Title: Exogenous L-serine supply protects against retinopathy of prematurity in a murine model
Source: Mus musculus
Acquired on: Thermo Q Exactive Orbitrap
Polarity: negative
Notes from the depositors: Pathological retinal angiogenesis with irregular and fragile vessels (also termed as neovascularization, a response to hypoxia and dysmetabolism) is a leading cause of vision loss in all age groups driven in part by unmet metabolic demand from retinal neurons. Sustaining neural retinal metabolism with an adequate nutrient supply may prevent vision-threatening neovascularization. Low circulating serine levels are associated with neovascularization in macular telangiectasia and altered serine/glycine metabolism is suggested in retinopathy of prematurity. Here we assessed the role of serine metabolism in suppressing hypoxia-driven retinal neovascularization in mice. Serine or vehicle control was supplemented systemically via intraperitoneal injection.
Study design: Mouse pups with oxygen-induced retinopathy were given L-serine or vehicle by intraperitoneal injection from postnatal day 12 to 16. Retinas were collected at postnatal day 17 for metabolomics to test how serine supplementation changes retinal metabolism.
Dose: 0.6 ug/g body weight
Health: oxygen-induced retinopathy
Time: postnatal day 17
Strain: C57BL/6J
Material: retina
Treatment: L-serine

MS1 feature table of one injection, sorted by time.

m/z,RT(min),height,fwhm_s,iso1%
574.996,11.50,3.7e4,10,-
81.960,11.50,3.6e4,22,-
91.236,11.50,2.1e4,9,-
75.007,11.50,2.0e4,9,-
69.945,11.50,1.9e4,10,-
460.056,11.52,4.5e4,8,-
157.050,11.52,3.2e4,10,-
78.355,11.52,2.3e4,12,-
221.946,11.54,1.0e5,20,-
131.035,11.54,7.7e4,10,-
121.051,11.54,3.6e4,10,-
185.962,11.54,3.2e4,6,-
257.044,11.54,3.1e4,13,-
260.057,11.54,2.1e4,9,-
110.035,11.54,2.0e4,9,-
159.066,11.54,1.9e4,8,-
354.025,11.56,1.1e5,20,-
123.931,11.56,3.5e4,9,-
79.943,11.56,3.5e4,8,-
74.023,11.56,3.3e4,16,-
274.040,11.56,2.9e4,10,-
227.200,11.56,1.9e4,9,-
253.216,11.56,1.8e4,39,-
88.491,11.56,1.8e4,10,-
328.936,11.59,1.4e4,8,-
125.899,11.61,8.8e4,5,-
203.833,11.61,4.8e4,13,-
127.896,11.61,3.6e4,8,-
123.909,11.61,1.7e4,7,-
495.100,11.63,5.6e4,8,-
204.999,11.63,2.4e4,13,-
78.966,11.63,2.3e4,9,-
148.050,11.63,1.9e4,8,-
327.001,11.63,1.2e4,10,-
113.023,11.65,3.6e4,10,-
320.066,11.65,3.2e4,18,-
91.029,11.65,3.0e4,4,-
308.991,11.65,2.9e4,19,-
254.033,11.65,2.8e4,9,-
194.904,11.65,2.2e4,6,-
282.028,11.65,2.1e4,12,-
163.061,11.65,2.1e4,12,-
118.003,11.65,2.0e4,25,-
304.069,11.65,1.7e4,10,-
298.155,11.65,1.5e4,9,-
348.042,11.65,1.4e4,6,-
386.968,11.65,1.3e4,6,-
314.964,11.67,4.9e4,8,-
235.990,11.67,3.1e4,19,-
300.048,11.67,2.9e4,14,-
154.026,11.67,1.9e4,5,-
296.007,11.69,3.1e4,19,-
275.021,11.69,2.2e4,13,-
316.033,11.69,1.6e4,19,-
137.026,11.71,4.7e4,43,-
212.833,11.71,3.5e4,58,-
205.831,11.71,3.1e4,17,-
343.090,11.71,2.4e4,10,-
300.043,11.71,1.8e4,10,-
115.024,11.71,1.6e4,18,-
297.971,11.71,1.2e4,7,-
142.049,11.74,7.2e4,12,-
72.992,11.74,3.7e4,30,-
660.154,11.74,1.7e4,7,-
216.829,11.74,1.3e4,12,-
421.051,11.74,1.2e4,9,-
132.985,11.76,1.1e5,7,-
116.070,11.76,5.5e4,14,-
114.980,11.76,1.4e4,14,-
243.026,11.78,3.3e4,10,-
262.128,11.80,5.7e4,7,-
83.013,11.80,3.7e4,12,-
146.081,11.80,1.8e4,10,-
571.231,11.80,1.5e4,8,-
130.086,11.80,1.5e4,32,-
133.041,11.82,1.1e5,10,-
258.037,11.82,9.1e4,10,8
160.096,11.82,7.0e4,10,-
90.970,11.82,2.7e4,46,-
243.097,11.82,1.5e4,9,-
123.980,11.85,6.0e4,8,-
132.984,11.85,5.8e4,15,-
365.134,11.87,4.7e4,12,19
219.061,11.87,3.6e4,15,-
125.016,11.87,2.7e4,9,-
94.996,11.87,1.6e4,34,-
96.976,11.89,3.7e4,24,-
149.008,11.89,2.1e4,19,-
231.026,11.89,1.6e4,12,-
328.081,11.91,6.6e4,9,-
171.040,11.91,1.8e4,16,-
123.981,11.93,7.0e4,16,-
354.025,11.93,5.0e4,9,-
256.093,11.93,4.1e4,10,-
141.065,11.93,4.1e4,11,-
116.927,11.93,3.7e4,28,-
221.945,11.93,2.6e4,24,-
202.009,11.93,1.7e4,13,-
194.904,11.93,1.5e4,5,-
154.946,11.96,2.0e4,12,-
